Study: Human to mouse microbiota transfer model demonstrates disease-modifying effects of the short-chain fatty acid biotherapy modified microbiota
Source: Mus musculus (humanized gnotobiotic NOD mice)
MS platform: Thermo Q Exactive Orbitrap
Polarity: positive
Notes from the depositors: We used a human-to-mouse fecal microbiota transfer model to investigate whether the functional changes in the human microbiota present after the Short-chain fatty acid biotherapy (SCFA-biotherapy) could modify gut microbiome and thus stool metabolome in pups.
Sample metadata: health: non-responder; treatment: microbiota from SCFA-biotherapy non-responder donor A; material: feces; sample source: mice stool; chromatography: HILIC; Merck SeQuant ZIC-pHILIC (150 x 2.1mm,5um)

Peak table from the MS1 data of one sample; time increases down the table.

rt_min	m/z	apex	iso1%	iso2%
4.97	458.2762	1.0e6	-	-
4.97	376.2326	1.0e6	-	-
4.97	462.2272	1.0e6	-	-
4.97	412.2093	1.0e6	-	-
4.97	281.1756	1.0e6	-	-
4.97	415.1869	9.1e5	-	-
4.97	395.3001	9.0e5	-	-
4.97	290.1968	8.9e5	-	-
4.98	378.2494	4.3e6	23	-
4.98	495.2464	3.8e6	-	-
4.98	395.1812	3.2e6	23	-
4.98	325.1760	2.7e6	-	-
4.98	442.1969	2.0e6	-	-
4.98	244.2020	2.0e6	-	-
4.98	380.2645	1.7e6	-	-
4.98	322.1777	1.6e6	-	-
4.98	340.1882	1.5e6	-	-
4.98	367.1875	1.4e6	-	-
4.98	437.1925	1.4e6	-	-
4.98	349.1761	1.4e6	-	-
4.98	409.2218	1.3e6	-	-
4.98	493.2671	1.3e6	-	-
4.98	470.2632	1.2e6	-	-
4.98	358.1991	1.2e6	-	-
4.98	335.1248	1.2e6	-	-
4.98	488.2626	1.2e6	-	-
4.98	381.2024	1.1e6	-	-
4.98	235.1335	1.1e6	-	-
4.98	460.2547	1.1e6	-	-
4.98	461.1939	1.0e6	-	-
4.98	323.1987	1.0e6	-	-
4.98	397.1985	9.7e5	-	-
4.98	239.1646	9.4e5	-	-
4.98	536.2758	9.4e5	-	-
4.98	331.1303	9.4e5	-	-
4.98	301.1193	9.1e5	-	-
5.00	416.1704	2.5e6	45	-
5.00	376.1408	2.4e6	-	-
5.00	507.2830	1.8e6	-	-
5.00	456.2130	1.4e6	-	-
5.00	267.1594	9.7e5	-	-
5.01	355.1868	4.6e6	28	-
5.01	222.1130	1.3e6	-	-
5.01	406.2050	1.1e6	-	-
5.01	318.2039	9.9e5	-	-
5.03	408.2132	2.3e6	-	-
5.03	296.1623	1.6e6	-	-
5.03	298.1772	1.3e6	-	-
5.03	400.2698	8.9e5	-	-
5.04	450.2237	1.6e6	-	-
5.04	256.1761	1.5e6	-	-
5.04	423.1775	1.5e6	-	-
5.04	320.1621	1.2e6	-	-
5.04	378.1559	9.2e5	-	-
5.06	239.1501	1.6e6	-	-
5.06	369.1665	1.3e6	-	-
5.07	365.1711	1.6e6	-	-
5.07	337.1407	1.3e6	-	-
5.07	422.1913	1.1e6	-	-
5.07	310.1645	1.0e6	-	-
5.07	176.0381	9.0e5	-	-
5.07	298.1481	8.7e5	-	-
5.09	325.1388	2.6e6	-	-
5.09	435.2245	2.2e6	-	-
5.09	482.3260	1.2e6	-	-
5.10	323.1603	3.7e6	-	-
5.10	383.2194	2.0e6	-	-
5.10	333.1449	1.6e6	-	-
5.10	377.2670	1.4e6	-	-
5.10	350.1562	1.3e6	-	-
5.10	304.2852	1.0e6	-	-
5.10	480.3453	1.0e6	-	-
5.10	338.1593	9.5e5	-	-
5.10	324.2904	9.2e5	-	-
5.12	269.1751	2.9e6	-	-
5.12	363.1551	1.8e6	-	-
5.12	346.1877	1.5e6	-	-
5.12	449.2221	1.3e6	-	-
5.12	389.1930	1.1e6	-	-
5.13	306.1489	3.0e6	-	-
5.13	408.3116	1.9e6	-	-
5.13	368.1332	1.1e6	-	-
5.13	328.1388	1.0e6	-	-
5.13	271.1540	9.9e5	-	-
5.15	397.1767	8.7e5	-	-
5.16	283.1291	1.4e6	-	-
5.16	359.1819	1.3e6	-	-
5.16	477.2347	1.2e6	-	-
5.16	283.1662	1.2e6	-	-
5.16	533.2621	1.1e6	-	-
5.16	420.1665	1.1e6	-	-
5.16	408.1758	1.0e6	-	-
5.16	298.1642	9.8e5	-	-
5.16	373.1420	9.4e5	-	-
5.18	297.1814	3.1e6	-	-
5.18	335.1610	2.9e6	-	-
5.18	491.2507	1.5e6	-	-
5.18	348.1453	1.3e6	-	-
5.18	366.1548	1.3e6	-	-
5.18	450.1768	1.2e6	-	-
5.18	316.1391	1.2e6	-	-
5.18	232.1548	1.2e6	-	-
5.18	274.1078	1.1e6	-	-
5.18	394.1505	1.0e6	-	-
5.19	504.3699	1.1e6	-	-
5.19	305.1496	1.0e6	-	-
5.19	224.1286	9.5e5	-	-
5.19	406.2077	9.4e5	-	-
5.19	304.2124	9.1e5	-	-
5.19	346.1288	8.8e5	-	-
5.21	338.1229	1.6e6	-	-
5.21	307.1294	1.2e6	-	-
5.21	212.1499	1.1e6	-	-
5.21	249.1259	9.6e5	-	-
5.23	239.1395	4.5e6	-	-
5.23	380.1340	2.5e6	-	-
5.23	322.1280	2.4e6	-	-
5.23	468.2548	1.9e6	-	-
5.23	409.1638	1.6e6	-	-
5.23	293.1502	1.4e6	-	-
5.23	411.3628	1.3e6	-	-
5.23	253.1436	1.3e6	-	-
5.23	375.1557	1.1e6	-	-
5.23	237.1491	1.1e6	-	-
5.23	217.1563	1.0e6	-	-
5.23	391.1526	9.6e5	-	-
5.23	314.1731	9.2e5	-	-
5.23	353.1419	8.9e5	-	-
5.23	410.1829	8.9e5	-	-
5.23	328.1570	8.9e5	-	-
5.23	250.1079	8.7e5	-	-
5.24	353.1705	2.3e6	-	-
5.24	269.1504	2.3e6	-	-
5.24	279.1351	2.1e6	-	-
5.24	299.1733	1.7e6	-	-
5.24	329.1711	1.6e6	-	-
5.24	658.1990	1.3e6	-	-
5.24	332.1132	1.1e6	-	-
5.24	432.1666	1.1e6	-	-
5.24	301.1192	9.6e5	-	-
5.24	197.1179	9.4e5	-	-
5.26	193.1229	3.5e6	-	-
5.26	266.1390	1.2e6	-	-
5.26	355.1511	1.2e6	-	-
5.26	426.2622	1.0e6	-	-
5.26	316.3215	9.8e5	-	-
5.26	313.1397	9.3e5	-	-
5.27	336.1437	1.9e6	-	-
5.27	394.1980	1.7e6	-	-
5.27	401.1426	1.7e6	-	-
5.27	309.1590	1.6e6	-	-
5.27	296.1492	1.4e6	-	-
5.27	362.1631	1.2e6	-	-
5.27	237.1240	1.1e6	-	-
5.27	304.1184	1.0e6	-	-
5.27	378.1550	9.8e5	-	-
5.27	293.1139	9.6e5	-	-
5.27	401.1714	8.8e5	-	-
5.27	413.1954	8.8e5	-	-
5.29	238.0716	4.2e6	-	-
5.29	308.1495	2.3e6	-	-
5.29	268.1180	1.9e6	-	-
5.29	364.1391	1.7e6	-	-
5.29	273.1239	1.3e6	-	-
5.29	217.1076	1.2e6	-	-
5.29	310.2746	1.2e6	-	-
5.29	357.1659	8.9e5	-	-
5.30	235.1698	3.6e6	24	-
5.30	226.1080	2.7e6	-	-
5.30	188.1287	2.7e6	-	-
5.30	327.1551	2.6e6	-	-
5.30	424.3664	1.3e6	-	-
5.30	261.1454	1.3e6	-	-
5.30	329.1143	1.3e6	-	-
5.30	170.1180	1.2e6	-	-
5.30	208.0975	1.1e6	-	-
5.30	229.1823	1.1e6	-	-
5.30	285.1456	1.1e6	-	-
5.30	393.1667	1.0e6	-	-
5.32	326.1589	2.0e6	-	-
5.32	254.1142	1.3e6	-	-
5.32	488.3747	1.2e6	-	-
5.32	277.1187	1.1e6	-	-
5.32	265.0976	9.5e5	-	-
5.33	439.3576	3.6e6	37	-
5.33	471.3477	3.6e6	-	-
5.33	381.1670	1.1e6	-	-
5.33	369.1765	1.1e6	-	-
5.33	133.1016	1.1e6	-	-
5.33	370.1493	9.9e5	-	-
5.33	503.3369	9.8e5	-	-
5.35	491.3737	4.5e6	-	-
5.35	271.1909	2.0e6	-	-
5.35	367.1509	1.3e6	-	-
5.35	251.1030	9.0e5	-	-
5.36	455.3526	4.2e6	38	-
5.36	246.1704	2.7e6	-	-
5.36	301.1767	1.4e6	-	-
5.36	206.0832	9.4e5	-	-
5.36	255.1549	9.2e5	-	-
